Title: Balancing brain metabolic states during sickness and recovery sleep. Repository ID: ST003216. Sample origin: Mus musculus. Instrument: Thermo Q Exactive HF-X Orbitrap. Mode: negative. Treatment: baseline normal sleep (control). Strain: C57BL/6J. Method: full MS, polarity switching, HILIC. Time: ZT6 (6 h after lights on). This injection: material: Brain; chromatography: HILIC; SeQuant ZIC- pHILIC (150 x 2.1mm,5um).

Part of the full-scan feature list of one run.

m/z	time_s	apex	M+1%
131.071	843	1.4e5	-
157.123	844	3.9e6	-
94.990	844	3.4e6	-
138.020	845	3.8e6	-
174.975	845	1.1e6	-
174.962	847	6.9e5	-
156.942	847	4.4e5	-
94.990	848	3.6e6	-
174.952	848	1.5e6	-
350.937	848	1.9e5	-
138.020	849	3.6e6	-
87.045	849	3.2e6	-
550.830	849	8.9e5	-
94.990	850	3.6e6	-
219.175	850	2.6e6	-
73.029	850	2.1e6	-
724.816	851	1.5e5	-
158.925	853	8.3e5	-
234.936	853	5.8e5	-
174.284	853	1.8e5	-
96.970	854	1.4e6	-
174.975	854	1.1e6	-
374.866	854	8.6e5	-
156.942	854	4.3e5	-
350.974	854	2.3e5	-
174.998	854	2.1e5	-
528.864	854	1.8e5	-
879.315	854	1.5e5	-
84.009	856	1.7e6	-
156.962	856	3.8e5	-
156.943	856	3.7e5	-
714.823	856	2.0e5	-
174.969	857	2.6e5	-
432.866	857	1.5e5	-
138.020	858	3.9e6	-
726.795	858	2.6e6	11
174.976	858	9.4e5	-
96.977	858	2.0e5	-
538.858	858	1.4e5	-
87.045	859	3.2e6	-
